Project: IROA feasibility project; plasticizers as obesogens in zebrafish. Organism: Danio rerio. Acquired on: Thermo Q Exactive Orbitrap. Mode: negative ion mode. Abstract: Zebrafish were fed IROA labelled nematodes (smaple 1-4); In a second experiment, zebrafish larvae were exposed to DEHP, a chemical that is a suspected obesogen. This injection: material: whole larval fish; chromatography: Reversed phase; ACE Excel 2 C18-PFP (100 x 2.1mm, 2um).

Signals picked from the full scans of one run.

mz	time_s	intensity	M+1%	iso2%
296.894	42	5.3e4	-	-
183.963	42	5.2e4	-	-
455.925	42	3.7e4	-	-
329.040	42	3.1e4	-	-
262.953	42	3.0e4	-	-
259.941	42	1.4e5	-	-
181.966	42	1.3e5	-	-
289.033	42	1.2e5	-	-
271.034	42	1.1e5	-	-
439.920	42	1.0e5	-	-
312.891	42	1.0e5	-	-
424.856	42	1.0e5	-	-
476.958	42	8.0e4	-	-
489.018	42	7.8e4	-	-
353.095	42	7.6e4	-	-
468.845	42	7.4e4	-	-
252.905	42	7.3e4	-	-
113.035	42	6.1e4	-	-
426.854	42	5.4e4	-	-
559.878	42	4.9e4	-	-
175.989	42	4.2e4	-	-
387.008	42	3.4e4	-	-
588.778	42	3.4e4	-	-
158.925	42	3.3e4	-	-
384.035	42	1.4e5	-	-
369.058	42	1.3e5	-	-
251.989	42	1.2e5	-	-
89.075	42	1.1e5	-	-
108.902	42	7.9e4	-	-
510.802	42	7.3e4	-	-
234.914	42	7.1e4	-	-
537.896	42	6.4e4	-	-
372.858	42	5.4e4	-	-
565.011	42	5.0e4	-	-
432.825	42	4.7e4	-	-
195.231	42	4.1e4	-	-
592.051	42	3.9e4	-	-
182.013	42	3.8e4	-	-
294.927	42	3.6e4	-	-
209.933	42	3.6e4	-	-
494.072	42	3.4e4	-	-
214.960	42	3.3e4	-	-
284.843	42	3.3e4	-	-
388.943	42	3.2e4	-	-
319.961	42	1.5e5	-	-
271.082	42	1.3e5	-	-
79.956	42	1.2e5	-	-
271.004	42	1.2e5	-	-
98.955	42	1.2e5	-	-
288.997	42	1.2e5	-	-
417.937	42	1.0e5	-	-
192.022	42	8.8e4	-	-
396.094	42	6.8e4	-	-
455.890	42	5.7e4	-	-
178.940	42	5.5e4	-	-
307.057	42	4.2e4	-	-
484.822	42	4.2e4	-	-
290.966	42	3.8e4	-	-
138.980	42	3.5e4	-	-
361.017	42	2.2e4	-	-
307.008	42	1.6e5	-	-
326.990	42	1.2e5	-	-
211.078	42	8.1e4	-	-
114.019	42	7.3e4	-	-
349.017	42	7.2e4	-	-
296.020	42	7.1e4	-	-
115.004	42	7.0e4	-	-
268.870	42	6.4e4	-	-
206.870	42	5.3e4	-	-
435.917	42	5.1e4	-	-
444.976	42	5.0e4	-	-
550.771	42	3.5e4	-	-
214.049	43	1.0e5	-	-
346.999	43	5.2e4	-	-
164.000	43	5.0e4	-	-
122.976	43	4.0e4	-	-
425.856	43	3.7e4	-	-
312.025	43	3.6e4	-	-
448.846	43	3.4e4	-	-
116.025	43	1.5e5	-	-
87.008	43	1.4e5	-	-
117.986	43	1.4e5	-	-
196.037	43	8.7e4	-	-
125.006	43	7.9e4	-	-
378.012	43	7.9e4	-	-
475.991	43	6.0e4	-	-
88.040	43	5.8e4	-	-
99.008	43	4.8e4	-	-
294.005	43	4.7e4	-	-
316.962	43	4.2e4	-	-
85.029	43	4.1e4	-	-
179.029	43	3.5e4	-	-
358.003	43	3.3e4	-	-
310.000	43	3.2e4	-	-
261.001	43	1.2e5	-	-
89.009	43	1.1e5	-	-
94.924	43	1.0e5	-	-
214.003	43	9.6e4	-	-
282.963	43	7.4e4	-	-
154.898	43	7.4e4	-	-
405.050	43	6.1e4	-	-
152.002	43	5.1e4	-	-
199.044	43	4.7e4	-	-
288.950	43	4.5e4	-	-
319.006	43	4.0e4	-	-
682.730	43	3.6e4	-	-
201.051	43	3.2e4	-	-
216.027	43	2.7e4	-	-
379.069	43	1.0e5	-	-
111.009	43	8.8e4	-	-
265.020	43	8.4e4	-	-
210.972	43	8.3e4	-	-
318.975	43	8.2e4	-	-
370.030	43	6.8e4	-	-
231.027	43	6.7e4	-	-
156.895	43	6.0e4	-	-
384.092	43	5.7e4	-	-
322.889	43	5.3e4	-	-
260.969	43	5.1e4	-	-
189.989	43	5.0e4	-	-
307.074	43	4.5e4	-	-
282.983	43	2.7e4	-	-
223.045	43	1.2e5	-	-
201.802	43	1.1e5	-	-
220.032	43	1.0e5	-	-
183.036	43	1.0e5	-	-
231.978	43	8.2e4	-	-
78.918	43	7.7e4	-	-
397.079	43	7.4e4	-	-
164.836	43	7.1e4	-	-
323.042	43	5.8e4	-	-
193.816	43	5.1e4	-	-
294.051	43	4.9e4	-	-
256.975	43	4.2e4	-	-
178.834	43	3.8e4	-	-
217.047	43	3.0e4	-	-
277.984	43	3.0e4	-	-
99.019	43	2.9e4	-	-
370.980	43	2.7e4	-	-
203.983	44	1.5e5	-	-
223.036	44	1.0e5	-	-
321.044	44	7.4e4	-	-
215.996	44	7.1e4	-	-
199.037	44	6.3e4	-	-
261.053	44	5.2e4	-	-
188.984	44	4.9e4	-	-
398.025	44	3.2e4	-	-
216.899	44	3.1e4	-	-
188.067	44	3.1e4	-	-
365.050	44	9.0e4	-	-
238.957	44	6.3e4	-	-
364.054	44	6.2e4	-	-
362.050	44	4.4e4	-	-
275.054	44	4.0e4	-	-
148.990	44	3.9e4	-	-
296.963	44	2.6e4	-	-
210.982	44	2.3e4	-	-
237.962	44	2.3e4	-	-
140.994	44	1.5e5	-	-
174.986	44	1.3e5	-	-
164.927	44	9.5e4	-	-
267.072	44	8.0e4	-	-
310.993	44	4.4e4	-	-
218.078	44	4.4e4	-	-
172.989	44	2.8e4	-	-
190.002	44	1.1e5	-	-
269.051	44	7.7e4	-	-
139.997	44	7.1e4	-	-
142.991	44	5.8e4	-	-
173.990	44	5.2e4	-	-
285.019	44	4.9e4	-	-
208.917	44	3.8e4	-	-
166.925	44	2.6e4	-	-
300.049	44	1.4e5	10	-
160.990	44	1.1e5	-	-
113.024	44	1.0e5	-	-
113.988	44	1.0e5	-	-
325.125	44	7.3e4	-	-
139.980	44	6.5e4	-	-
221.009	44	6.0e4	-	-
200.009	44	5.8e4	-	-
230.975	44	5.6e4	-	-
257.039	44	5.5e4	-	-
220.012	44	4.9e4	-	-
239.008	44	4.8e4	-	-
218.993	44	4.7e4	-	-
107.013	44	4.6e4	-	-
285.048	44	4.5e4	-	-
285.002	44	3.7e4	-	-
219.969	44	3.3e4	-	-
130.996	44	3.3e4	-	-
122.966	44	3.2e4	-	-
173.020	44	3.1e4	-	-
219.015	44	3.0e4	-	-
287.986	44	2.8e4	-	-
150.023	44	2.6e4	-	-
119.035	45	1.4e5	-	-
274.982	45	1.3e5	-	-
88.965	45	1.2e5	-	-
101.024	45	1.1e5	-	-
131.013	45	1.0e5	-	-
289.020	45	9.7e4	-	-
124.991	45	8.7e4	-	-
213.049	45	8.3e4	-	-
248.024	45	7.8e4	-	-
159.009	45	7.7e4	-	-
235.005	45	6.7e4	-	-
206.001	45	6.5e4	-	-
159.965	45	6.0e4	-	-
209.066	45	5.9e4	-	-
234.008	45	5.9e4	-	-
175.009	45	5.9e4	-	-
131.035	45	5.7e4	-	-
71.013	45	5.6e4	-	-
219.028	45	5.2e4	-	-
178.018	45	5.2e4	-	-
161.007	45	3.9e4	-	-
157.014	45	3.7e4	-	-
147.008	45	3.7e4	-	-
158.991	45	3.7e4	-	-
130.051	45	3.6e4	-	-
186.038	45	3.1e4	-	-
307.042	45	3.1e4	-	-
104.954	45	3.1e4	-	-
211.001	45	3.0e4	-	-
174.024	45	2.9e4	-	-
160.011	45	2.4e4	-	-
305.049	45	2.4e4	-	-
297.039	45	2.4e4	-	-
190.998	45	1.5e5	-	-
273.987	45	1.1e5	-	-
104.020	45	9.5e4	-	-
117.000	45	9.1e4	-	-
295.030	45	7.8e4	-	-
130.017	45	7.3e4	-	-
242.051	45	6.1e4	-	-
158.012	45	5.9e4	-	-
261.041	45	5.7e4	-	-
119.947	45	5.6e4	-	-
263.034	45	4.3e4	-	-
272.991	45	3.7e4	-	-
306.046	45	3.4e4	-	-
292.072	45	3.3e4	-	-
236.041	45	3.1e4	-	-
275.020	45	3.0e4	-	-
135.007	45	2.9e4	-	-
329.111	45	2.7e4	-	-
288.023	45	2.4e4	-	-
259.875	45	2.4e4	-	-
291.013	45	1.6e5	-	-
262.037	45	1.3e5	-	-
92.007	45	6.2e4	-	-
181.947	45	5.4e4	-	-
283.105	45	5.1e4	-	-
314.098	45	4.9e4	-	-
414.089	45	4.2e4	-	-
216.012	45	4.0e4	-	-
230.039	45	3.0e4	-	-
229.980	45	2.6e4	-	-
287.086	45	2.2e4	-	-
116.004	45	2.2e4	-	-
258.971	45	2.2e4	-	-
102.056	45	1.5e5	-	-
205.035	45	1.4e5	-	-
152.996	45	1.3e5	-	-
313.044	45	8.6e4	-	-
193.035	45	8.5e4	-	-
87.008	45	8.4e4	-	-
331.045	45	8.2e4	-	-
268.030	45	6.6e4	-	-
147.043	45	6.1e4	-	-
172.042	45	4.2e4	-	-
337.063	45	4.2e4	-	-
159.993	45	3.0e4	-	-
151.023	45	2.7e4	-	-
353.028	45	2.7e4	-	-
278.016	45	2.7e4	-	-
197.022	45	2.4e4	-	-
257.025	45	2.1e4	-	-
302.100	45	1.1e5	-	-
89.075	45	9.3e4	-	-
88.899	45	8.4e4	-	-
94.980	45	6.9e4	-	-
214.014	45	6.8e4	-	-
149.045	45	5.3e4	-	-
279.926	45	3.9e4	-	-
177.980	45	3.1e4	-	-
319.091	45	3.0e4	-	-
197.985	45	3.0e4	-	-
403.147	45	2.9e4	-	-
336.984	45	2.6e4	-	-
196.054	45	2.2e4	-	-
173.966	46	1.6e5	9	-
229.998	46	1.3e5	-	-
132.041	46	1.1e5	-	-
346.089	46	8.5e4	-	-
125.024	46	8.5e4	-	-
277.016	46	6.2e4	-	-
236.016	46	5.0e4	-	-
325.096	46	4.8e4	-	-
363.983	46	4.1e4	-	-
248.004	46	3.8e4	-	-
344.101	46	3.5e4	-	-
305.110	46	2.3e4	-	-
203.997	46	1.6e5	-	-
233.010	46	1.5e5	-	-
232.013	46	1.0e5	-	-
191.946	46	9.4e4	-	-
188.006	46	9.2e4	-	-
213.018	46	8.9e4	-	-
101.980	46	8.1e4	-	-
276.017	46	7.3e4	-	-
172.005	46	6.6e4	-	-
333.074	46	6.0e4	-	-
89.077	46	5.1e4	-	-
219.062	46	4.5e4	-	-
276.039	46	3.0e4	-	-
144.038	46	2.1e4	-	-
138.971	46	6.8e4	-	-
253.050	46	4.2e4	-	-
253.005	46	3.7e4	-	-
237.083	46	3.2e4	-	-
280.004	46	2.9e4	-	-
250.020	46	2.7e4	-	-
100.040	46	2.5e4	-	-
78.985	46	2.3e4	-	-
248.043	46	2.2e4	-	-
189.052	46	1.4e5	-	-
488.162	46	1.1e5	23	-
129.976	46	8.2e4	-	-
264.083	46	3.8e4	-	-
265.043	46	3.7e4	-	-
262.016	46	2.8e4	-	-
200.017	46	2.8e4	-	-
195.991	46	2.3e4	-	-
249.040	46	2.1e4	-	-
131.082	46	1.3e5	-	-
166.034	46	1.2e5	-	-
242.077	46	4.7e4	-	-
439.086	46	4.5e4	-	-
277.984	46	3.3e4	-	-
166.018	46	2.7e4	-	-
297.985	46	2.2e4	-	-
506.154	47	7.7e4	21	-
246.072	47	5.2e4	-	-
196.976	47	2.8e4	-	-
178.997	47	2.7e4	-	-
457.101	47	2.2e4	-	-
337.986	47	2.1e4	-	-
278.980	47	1.1e5	-	-
231.978	47	1.1e5	-	-
260.969	47	4.5e4	-	-
293.997	47	4.4e4	-	-
239.077	47	4.3e4	-	-
210.972	47	2.9e4	-	-
116.046	47	2.5e4	-	-
377.086	47	1.1e5	16	36
188.024	47	6.0e4	-	-
205.083	47	5.2e4	-	-
283.078	47	4.0e4	-	-
280.031	47	3.6e4	-	-
247.026	47	3.1e4	-	-
385.098	47	2.8e4	-	-
455.101	47	6.0e4	-	-
170.974	47	4.1e4	-	-
200.037	47	3.1e4	-	-
232.093	47	3.1e4	-	-
281.087	47	2.9e4	-	-
134.990	48	7.2e4	-	-
198.017	48	5.2e4	-	-
133.994	48	2.4e4	-	-
354.061	48	1.0e5	9	-
398.094	48	9.1e4	21	-
203.067	48	5.4e4	-	-
168.007	48	5.1e4	-	-
289.115	48	4.6e4	-	-
376.085	48	4.2e4	-	-
140.986	48	3.8e4	-	-
420.076	48	3.4e4	-	-
97.004	48	5.6e4	-	-
225.024	48	4.8e4	-	-
126.905	48	3.0e4	-	-
256.059	48	2.6e4	-	-
89.010	48	1.3e5	-	-
115.015	48	5.7e4	-	-
310.078	48	4.7e4	-	-
175.959	48	3.3e4	-	-
206.067	48	1.5e5	11	-
152.048	48	6.4e4	-	-
140.994	48	5.7e4	-	-
220.083	48	3.2e4	-	-
242.943	49	7.0e4	-	-
149.009	49	5.5e4	-	-
266.087	49	4.9e4	-	-
114.031	49	3.0e4	-	-
180.052	49	2.2e4	-	-
175.072	49	8.1e4	-	-
159.004	49	5.9e4	-	-
163.080	49	5.3e4	-	-
129.019	49	5.1e4	-	-
